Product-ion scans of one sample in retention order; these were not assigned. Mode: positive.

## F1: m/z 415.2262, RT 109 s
	70.0314 (133)
	84.0495 (58)
	86.0664 (61)
	110.0440 (64)
	116.0440 (65)
	129.0404 (57)
	129.0765 (89)
	144.0575 (96)
	155.0567 (47)
	169.1125 (269)
	183.1287 (132)
	197.1104 (148)
	211.1276 (68)
	219.0939 (999)
	220.0958 (161)
	223.0779 (46)
	237.1055 (297)
	254.1345 (57)

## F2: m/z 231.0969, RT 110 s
	118.0382 (62)
	130.0398 (209)
	143.0494 (462)
	144.0556 (117)
	146.0364 (109)
	154.0423 (119)
	156.0585 (123)
	157.0662 (88)
	158.0744 (999)
	159.0767 (80)
	167.0526 (48)
	168.0595 (323)
	169.0643 (66)

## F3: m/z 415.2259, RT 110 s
	70.0314 (117)
	86.0656 (94)
	110.0431 (77)
	115.0592 (54)
	120.0543 (61)
	129.0771 (82)
	144.0577 (46)
	147.0315 (54)
	155.0590 (50)
	169.1125 (321)
	183.1294 (170)
	197.1099 (187)
	211.1255 (66)
	213.1050 (48)
	219.0938 (999)
	220.0961 (122)
	237.1045 (248)
	316.1762 (64)

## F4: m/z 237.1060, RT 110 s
	70.0310 (43)
	103.0264 (216)
	120.0551 (999)
	121.0072 (49)
	121.0571 (128)
	130.0413 (42)
	140.0181 (41)
	148.9892 (42)
	164.9651 (111)
	179.0984 (40)

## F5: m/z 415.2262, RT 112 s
	70.0318 (166)
	110.0434 (60)
	115.0593 (54)
	116.0434 (56)
	127.0616 (58)
	129.0389 (58)
	129.0769 (119)
	155.0590 (72)
	169.1122 (360)
	183.1290 (217)
	195.0574 (49)
	197.1098 (140)
	211.1261 (87)
	213.1049 (56)
	219.0936 (999)
	220.0956 (122)
	237.1060 (254)
	316.1750 (65)

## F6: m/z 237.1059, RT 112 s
	91.0255 (63)
	103.0261 (176)
	110.0430 (70)
	112.0004 (67)
	118.0399 (48)
	120.0546 (999)
	121.0586 (108)
	130.0386 (44)
	164.9616 (81)

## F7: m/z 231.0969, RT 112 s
	118.0382 (63)
	130.0402 (216)
	143.0491 (471)
	144.0561 (96)
	146.0366 (100)
	154.0425 (121)
	156.0583 (129)
	157.0659 (111)
	158.0741 (999)
	159.0776 (77)
	167.0519 (57)
	168.0595 (350)
	169.0639 (50)

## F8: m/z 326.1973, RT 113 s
	70.0318 (571)
	86.0651 (84)
	98.0312 (117)
	107.0219 (240)
	110.0447 (91)
	114.0149 (84)
	116.0435 (169)
	120.0550 (60)
	136.0515 (450)
	169.1129 (63)
	183.1296 (609)
	197.1105 (69)
	211.1263 (117)
	229.1382 (999)
	230.1425 (96)
	254.1031 (66)
	324.1897 (65)
	326.1960 (125)

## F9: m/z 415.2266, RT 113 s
	70.0320 (224)
	86.0652 (108)
	115.0611 (82)
	116.0431 (90)
	120.0543 (91)
	127.0614 (93)
	129.0771 (99)
	155.0588 (142)
	169.1127 (396)
	183.1290 (258)
	197.1091 (249)
	211.1252 (137)
	214.1092 (125)
	219.0937 (999)
	220.0968 (130)
	229.1395 (74)
	237.1063 (256)
	316.1751 (112)

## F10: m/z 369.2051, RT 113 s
	70.0317 (282)
	84.0491 (127)
	86.0655 (228)
	116.0439 (307)
	120.0541 (96)
	129.0768 (708)
	130.9769 (201)
	132.0763 (195)
	148.9887 (251)
	155.0588 (106)
	167.0016 (108)
	169.1125 (999)
	170.1148 (92)
	171.0417 (163)
	173.0712 (654)
	176.9876 (150)
	197.1100 (568)
	240.1179 (119)

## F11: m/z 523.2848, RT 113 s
	136.0511 (189)
	153.0793 (46)
	155.0590 (82)
	183.1300 (51)
	197.1097 (50)
	210.1063 (67)
	233.1129 (45)
	238.1030 (89)
	261.1098 (999)
	262.1133 (160)
	420.2544 (54)
	495.2895 (60)
	523.2855 (92)

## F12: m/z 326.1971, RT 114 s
	70.0318 (461)
	84.0489 (48)
	86.0306 (48)
	86.0652 (117)
	98.0317 (95)
	107.0210 (184)
	110.0422 (45)
	116.0440 (101)
	120.0540 (54)
	136.0508 (303)
	155.0593 (41)
	183.1294 (520)
	195.0952 (48)
	197.1112 (54)
	211.1284 (61)
	229.1384 (999)
	230.1420 (71)
	326.1968 (91)

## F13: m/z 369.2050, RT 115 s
	70.0318 (326)
	84.0498 (125)
	86.0653 (124)
	116.0437 (452)
	120.0532 (97)
	127.0607 (100)
	129.0773 (553)
	130.9765 (251)
	132.0769 (176)
	148.9889 (183)
	155.0596 (116)
	167.0031 (121)
	169.1126 (999)
	171.0437 (143)
	173.0715 (648)
	176.9866 (113)
	197.1103 (517)
	240.1199 (96)

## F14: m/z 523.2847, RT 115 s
	96.0511 (95)
	136.0511 (221)
	153.0794 (86)
	155.0589 (126)
	171.0562 (83)
	183.1297 (110)
	197.1094 (132)
	210.1057 (179)
	211.1266 (76)
	231.0965 (65)
	238.1042 (190)
	261.1095 (999)
	262.1125 (131)
	327.1234 (68)
	420.2546 (170)
	448.2510 (77)
	495.2892 (203)
	523.2838 (258)

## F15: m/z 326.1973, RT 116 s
	70.0314 (540)
	86.0657 (82)
	98.0309 (99)
	107.0213 (203)
	114.0155 (53)
	116.0445 (107)
	120.0550 (45)
	126.0298 (74)
	130.9766 (43)
	136.0511 (250)
	183.1294 (524)
	197.1104 (49)
	211.1273 (70)
	229.1385 (999)
	230.1407 (146)
	326.1957 (92)

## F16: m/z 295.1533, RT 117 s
	91.0239 (167)
	119.0225 (176)
	136.0513 (999)
	137.0551 (54)
	175.0658 (52)
	231.0958 (145)

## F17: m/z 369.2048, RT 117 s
	70.0316 (274)
	84.0493 (162)
	86.0653 (156)
	116.0434 (472)
	120.0547 (99)
	127.0619 (132)
	129.0764 (689)
	130.9770 (206)
	132.0772 (150)
	148.9894 (214)
	169.1128 (999)
	170.1166 (124)
	171.0439 (173)
	173.0716 (877)
	176.9870 (165)
	197.1101 (519)
	240.1188 (151)
	254.1351 (109)

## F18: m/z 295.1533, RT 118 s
	91.0241 (216)
	119.0225 (204)
	136.0512 (999)
	137.0543 (77)
	175.0657 (40)
	203.0995 (41)
	231.0976 (130)

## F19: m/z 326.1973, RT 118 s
	70.0316 (649)
	71.0351 (44)
	86.0656 (132)
	98.0305 (78)
	107.0204 (146)
	110.0441 (61)
	116.0438 (170)
	120.0555 (51)
	126.0292 (47)
	136.0513 (280)
	181.0772 (77)
	183.1292 (819)
	184.1340 (52)
	197.1099 (48)
	211.1259 (90)
	229.1384 (999)
	230.1422 (92)
	326.1952 (95)

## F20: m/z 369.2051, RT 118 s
	70.0317 (275)
	84.0494 (169)
	86.0655 (189)
	115.0591 (87)
	116.0443 (365)
	127.0616 (136)
	129.0770 (623)
	130.9771 (205)
	132.0776 (146)
	148.9893 (126)
	155.0592 (119)
	169.1124 (999)
	170.1157 (115)
	171.0432 (111)
	173.0713 (662)
	176.9864 (94)
	197.1096 (370)
	240.1192 (90)

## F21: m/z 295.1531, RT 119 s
	91.0241 (178)
	119.0226 (200)
	136.0512 (999)
	137.0548 (55)
	175.0663 (43)
	231.0963 (112)

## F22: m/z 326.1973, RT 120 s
	70.0319 (573)
	86.0654 (115)
	98.0299 (75)
	107.0210 (194)
	116.0434 (186)
	120.0546 (89)
	126.0290 (45)
	129.0782 (50)
	136.0511 (311)
	181.0778 (67)
	183.1294 (764)
	184.1325 (64)
	195.0932 (45)
	197.1092 (54)
	211.1265 (71)
	229.1386 (999)
	230.1424 (80)
	326.1980 (79)

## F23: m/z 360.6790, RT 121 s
	70.0313 (228)
	84.0496 (175)
	86.0652 (140)
	110.0437 (999)
	116.0439 (635)
	120.0541 (103)
	129.0770 (925)
	156.0551 (189)
	166.0397 (148)
	176.0973 (250)
	223.1392 (137)
	226.1018 (247)
	235.1039 (144)
	244.1156 (122)
	251.1363 (150)
	289.1444 (153)
	337.1400 (103)
	355.1521 (114)

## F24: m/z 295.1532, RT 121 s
	91.0239 (208)
	119.0228 (209)
	136.0513 (999)
	137.0547 (70)
	231.0969 (108)

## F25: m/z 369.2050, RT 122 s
	70.0316 (267)
	84.0499 (191)
	86.0294 (88)
	86.0651 (89)
	116.0438 (347)
	120.0547 (143)
	127.0613 (168)
	129.0771 (599)
	141.0773 (99)
	155.0581 (134)
	169.1119 (999)
	170.1157 (102)
	171.0521 (70)
	173.0715 (796)
	197.1092 (192)
	240.1205 (120)
	254.1350 (98)
	282.1321 (77)

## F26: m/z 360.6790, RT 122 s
	70.0315 (232)
	84.0132 (104)
	84.0497 (246)
	86.0650 (109)
	110.0437 (999)
	116.0437 (589)
	129.0770 (769)
	156.0544 (174)
	166.0398 (122)
	176.0976 (244)
	207.1321 (103)
	223.1382 (107)
	226.1032 (200)
	235.1035 (148)
	249.1086 (102)
	289.1459 (116)
	337.1400 (109)
	355.1529 (136)

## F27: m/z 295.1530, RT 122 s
	91.0240 (193)
	119.0227 (213)
	136.0511 (999)
	137.0542 (75)
	231.0965 (122)

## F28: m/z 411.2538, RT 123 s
	70.0318 (134)
	72.0472 (49)
	116.0438 (182)
	120.0545 (40)
	127.0614 (41)
	129.0767 (55)
	136.0512 (92)
	155.0594 (45)
	171.1292 (80)
	183.1290 (50)
	213.1061 (999)
	214.1088 (119)
	227.1234 (101)

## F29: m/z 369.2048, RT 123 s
	70.0315 (350)
	84.0492 (142)
	86.0289 (82)
	86.0653 (84)
	115.0597 (82)
	116.0440 (350)
	120.0547 (120)
	127.0603 (176)
	129.0770 (585)
	143.0578 (115)
	155.0595 (118)
	169.1124 (999)
	170.1158 (100)
	171.0548 (94)
	173.0711 (613)
	197.1104 (131)
	240.1189 (157)
	272.1505 (79)

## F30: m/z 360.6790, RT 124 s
	70.0314 (241)
	84.0129 (108)
	84.0493 (190)
	86.0651 (116)
	110.0435 (999)
	116.0437 (661)
	120.0549 (90)
	129.0770 (845)
	156.0551 (155)
	166.0401 (130)
	176.0979 (242)
	226.1022 (211)
	235.1055 (131)
	244.1129 (98)
	251.1355 (141)
	289.1455 (148)
	337.1400 (118)
	355.1513 (111)

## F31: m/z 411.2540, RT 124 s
	70.0320 (140)
	72.0474 (48)
	86.0286 (45)
	116.0438 (208)
	127.0609 (49)
	136.0514 (68)
	171.0551 (48)
	171.1281 (120)
	213.1061 (999)
	214.1097 (138)
	227.1221 (135)

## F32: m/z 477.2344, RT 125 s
	70.0312 (251)
	110.0433 (262)
	116.0430 (233)
	127.0607 (217)
	129.0767 (324)
	136.0520 (185)
	150.0318 (350)
	151.0397 (478)
	157.0749 (268)
	168.0442 (246)
	171.0557 (249)
	201.1052 (185)
	214.0376 (317)
	229.1013 (218)
	229.1385 (999)
	249.0760 (195)
	249.1066 (479)
	251.0683 (300)

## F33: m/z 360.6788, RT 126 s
	70.0313 (273)
	84.0130 (162)
	84.0494 (250)
	86.0657 (178)
	110.0437 (979)
	116.0437 (708)
	129.0769 (999)
	156.0545 (201)
	166.0397 (186)
	176.0980 (250)
	223.1384 (114)
	226.1026 (225)
	235.1040 (157)
	244.1144 (125)
	251.1361 (227)
	253.1150 (133)
	289.1447 (190)
	355.1515 (122)

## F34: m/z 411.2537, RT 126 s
	70.0315 (151)
	72.0475 (53)
	116.0438 (244)
	120.0544 (42)
	129.0771 (54)
	136.0515 (48)
	171.1279 (123)
	213.1060 (999)
	214.1093 (154)
	227.1228 (169)

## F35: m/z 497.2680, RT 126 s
	70.0314 (312)
	115.0598 (274)
	127.0612 (798)
	129.0771 (196)
	155.0593 (999)
	169.0765 (182)
	169.1122 (365)
	183.1294 (241)
	189.0684 (177)
	197.0741 (162)
	212.1224 (491)
	226.1021 (333)
	229.1014 (253)
	230.0979 (460)
	244.1140 (389)
	269.1470 (345)
	301.1392 (309)
	497.2693 (340)

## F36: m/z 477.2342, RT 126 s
	70.0318 (289)
	110.0435 (294)
	116.0440 (308)
	127.0608 (249)
	129.0775 (401)
	136.0511 (240)
	150.0319 (357)
	151.0396 (464)
	155.0593 (239)
	157.0744 (316)
	168.0447 (258)
	171.0554 (243)
	214.0360 (293)
	229.1028 (278)
	229.1388 (999)
	249.0755 (236)
	249.1071 (542)
	251.0688 (307)

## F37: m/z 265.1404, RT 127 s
	70.0321 (110)
	72.0479 (88)
	91.0243 (68)
	103.0260 (158)
	110.0429 (43)
	116.0438 (138)
	120.0545 (999)
	121.0584 (66)
	130.9753 (80)
	133.0389 (130)
	146.0724 (196)
	148.9889 (46)
	166.0652 (44)
	192.0832 (67)

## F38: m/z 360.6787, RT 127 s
	70.0316 (250)
	84.0132 (151)
	84.0494 (199)
	86.0654 (123)
	110.0435 (999)
	116.0438 (664)
	129.0771 (815)
	156.0548 (173)
	166.0393 (146)
	176.0983 (220)
	207.1320 (116)
	223.1395 (119)
	226.1014 (185)
	235.1024 (140)
	251.1354 (205)
	289.1463 (130)
	337.1414 (115)
	355.1524 (113)

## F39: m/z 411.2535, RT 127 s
	70.0316 (152)
	72.0475 (53)
	116.0436 (209)
	129.0773 (48)
	136.0518 (42)
	171.1282 (111)
	199.1257 (51)
	213.1061 (999)
	214.1089 (145)
	227.1229 (282)
	228.1271 (47)

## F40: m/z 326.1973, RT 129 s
	70.0318 (583)
	86.0658 (208)
	107.0210 (121)
	116.0437 (303)
	120.0551 (46)
	136.0511 (216)
	183.1294 (999)
	184.1327 (83)
	211.1270 (70)
	229.1389 (349)

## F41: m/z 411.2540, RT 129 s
	70.0316 (131)
	72.0476 (42)
	86.0293 (40)
	116.0437 (163)
	120.0544 (41)
	129.0771 (44)
	171.1285 (112)
	213.1059 (999)
	214.1100 (122)
	227.1229 (400)
	228.1257 (58)

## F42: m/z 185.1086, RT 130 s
	69.0368 (83)
	70.0322 (59)
	72.0114 (64)
	85.0092 (66)
	86.0655 (999)
	110.0078 (55)
	111.0170 (62)
	112.0014 (63)
	112.0845 (288)
	113.0078 (235)
	114.0632 (120)
	128.0332 (124)
	139.0151 (60)
	140.0841 (103)
	143.0502 (86)
	144.0462 (59)
	159.0712 (86)
	185.1091 (54)

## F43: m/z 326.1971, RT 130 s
	70.0315 (530)
	86.0654 (212)
	107.0212 (79)
	116.0436 (260)
	136.0515 (137)
	183.1293 (999)
	184.1324 (90)
	185.1447 (42)
	211.1260 (85)
	229.1380 (277)

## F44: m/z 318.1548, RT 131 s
	70.0321 (264)
	84.0500 (290)
	120.0544 (210)
	129.0768 (555)
	130.0612 (149)
	136.0513 (477)
	147.0532 (151)
	147.0892 (252)
	159.0907 (213)
	181.0770 (165)
	217.1162 (167)
	227.1000 (526)
	244.1138 (226)
	244.1498 (640)
	255.0977 (355)
	286.1524 (142)
	300.1592 (999)
	301.1621 (179)

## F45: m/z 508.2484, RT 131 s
	70.0315 (92)
	86.0289 (89)
	86.0654 (140)
	110.0436 (999)
	111.0459 (73)
	127.0612 (126)
	129.0774 (110)
	155.0588 (189)
	171.0556 (136)
	183.1292 (102)
	209.0848 (122)
	226.1026 (91)
	227.0977 (572)
	228.1007 (77)
	391.2015 (330)
	392.2032 (95)
	419.1967 (204)
	508.2477 (469)

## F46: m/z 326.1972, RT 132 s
	70.0317 (555)
	86.0655 (228)
	107.0214 (68)
	110.0431 (43)
	116.0438 (330)
	120.0542 (40)
	136.0511 (113)
	183.1295 (999)
	184.1331 (89)
	185.1448 (57)
	211.1272 (78)
	229.1392 (212)

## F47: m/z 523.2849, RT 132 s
	96.0512 (336)
	136.0514 (371)
	153.0795 (557)
	155.0588 (259)
	171.0554 (186)
	183.1296 (421)
	210.1061 (596)
	211.1257 (209)
	220.0919 (218)
	238.1035 (903)
	286.1638 (283)
	392.2594 (281)
	420.2544 (823)
	421.2571 (258)
	448.2503 (388)
	495.2887 (999)
	496.2909 (318)
	523.2849 (823)

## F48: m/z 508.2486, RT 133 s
	70.0317 (83)
	86.0654 (118)
	110.0436 (999)
	111.0461 (72)
	127.0614 (125)
	129.0767 (82)
	155.0587 (168)
	169.0763 (69)
	171.0557 (118)
	183.1289 (86)
	209.0859 (119)
	226.1029 (90)
	227.0976 (559)
	228.1008 (87)
	391.2018 (338)
	392.2038 (100)
	419.1979 (218)
	508.2487 (533)

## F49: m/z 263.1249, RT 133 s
	70.0317 (63)
	103.0260 (131)
	116.0435 (238)
	120.0543 (999)
	121.0582 (60)
	146.0727 (74)

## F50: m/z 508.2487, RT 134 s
	70.0316 (105)
	86.0654 (147)
	110.0436 (999)
	111.0466 (68)
	127.0618 (130)
	129.0773 (106)
	155.0592 (176)
	156.0554 (70)
	171.0556 (103)
	183.1293 (84)
	209.0845 (125)
	226.1026 (105)
	227.0977 (541)
	228.1004 (80)
	391.2012 (306)
	392.2035 (74)
	419.1970 (192)
	508.2475 (497)

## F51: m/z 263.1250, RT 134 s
	70.0315 (72)
	103.0259 (129)
	116.0437 (238)
	120.0544 (999)
	121.0575 (71)
	146.0731 (134)
	192.0828 (44)

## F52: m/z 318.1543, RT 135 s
	70.0316 (100)
	72.0477 (63)
	84.0499 (87)
	86.0649 (80)
	114.0646 (85)
	120.0548 (80)
	129.0764 (87)
	147.0894 (70)
	159.0905 (999)
	160.0938 (47)
	173.1080 (76)
	181.0773 (47)
	187.0886 (61)
	227.1020 (117)
	244.1506 (142)
	255.0994 (88)
	300.1591 (262)
	301.1631 (46)

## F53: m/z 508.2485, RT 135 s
	70.0319 (100)
	86.0659 (135)
	110.0437 (999)
	111.0466 (69)
	127.0612 (102)
	129.0771 (74)
	143.0578 (57)
	155.0594 (153)
	171.0554 (104)
	183.1298 (59)
	209.0856 (118)
	226.1025 (75)
	227.0977 (494)
	228.1000 (78)
	391.2016 (300)
	392.2039 (69)
	419.1980 (161)
	508.2484 (425)

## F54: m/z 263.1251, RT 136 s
	70.0318 (71)
	103.0258 (122)
	116.0435 (231)
	120.0544 (999)
	121.0574 (68)
	146.0730 (207)
	192.0825 (68)

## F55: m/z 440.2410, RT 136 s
	70.0316 (657)
	86.0294 (245)
	86.0656 (239)
	115.0602 (233)
	120.0539 (324)
	127.0611 (896)
	129.0771 (499)
	143.0580 (289)
	155.0592 (999)
	169.1125 (854)
	171.0556 (463)
	183.1297 (246)
	187.0882 (884)
	197.1092 (279)
	226.1033 (263)
	244.1135 (608)
	254.1363 (219)
	440.2438 (275)

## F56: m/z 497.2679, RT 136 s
	70.0318 (271)
	115.0596 (164)
	127.0612 (551)
	129.0768 (178)
	143.0580 (103)
	155.0591 (835)
	156.0604 (102)
	169.1123 (151)
	171.0560 (192)
	183.1295 (100)
	212.1223 (327)
	213.0701 (158)
	226.1021 (137)
	230.0976 (999)
	231.1008 (150)
	244.1142 (135)
	269.1481 (135)
	497.2697 (142)

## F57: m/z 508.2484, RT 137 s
	70.0316 (73)
	86.0658 (124)
	110.0437 (999)
	111.0462 (70)
	127.0612 (93)
	129.0772 (71)
	155.0591 (139)
	171.0556 (82)
	183.1297 (73)
	209.0855 (112)
	226.1031 (72)
	227.0979 (535)
	228.1007 (61)
	391.2016 (285)
	392.2038 (73)
	419.1980 (174)
	437.2094 (55)
	508.2482 (462)

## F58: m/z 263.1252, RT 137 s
	70.0315 (83)
	84.0496 (43)
	103.0257 (114)
	116.0438 (223)
	120.0545 (999)
	121.0575 (77)
	146.0730 (189)
	192.0828 (76)

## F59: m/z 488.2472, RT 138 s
	70.0318 (369)
	115.0593 (144)
	116.0436 (194)
	120.0543 (611)
	127.0611 (205)
	129.0768 (195)
	147.0531 (473)
	155.0591 (204)
	171.0559 (189)
	183.1296 (303)
	217.1162 (525)
	244.1143 (999)
	245.1152 (423)
	263.1253 (215)
	341.1723 (775)
	342.1763 (327)
	357.2058 (146)
	488.2479 (173)

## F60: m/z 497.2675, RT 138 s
	70.0317 (210)
	86.0290 (85)
	86.0653 (71)
	115.0598 (127)
	127.0608 (474)
	129.0771 (151)
	143.0574 (96)
	155.0591 (692)
	156.0599 (84)
	169.1125 (86)
	171.0556 (169)
	183.1291 (109)
	212.1224 (138)
	213.0700 (177)
	226.1022 (72)
	230.0974 (999)
	231.1007 (160)
	269.1480 (73)

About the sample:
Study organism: Skin microbe isolates
Acquired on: impact HD
Study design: Bacterial and fungal isolates from healthy human skin were grown in TSB and their culture extracts profiled by LC-MS/MS. The dataset is a metabolomic resource of individual isolates, with internal QC runs and no designed comparison groups.
Setting: human skin isolate
Extract: SPE HLB, 100% MeOH elution
Medium: TSB
Material: culture extract of skin isolate
Study: Human Skin Microbiome Isolates
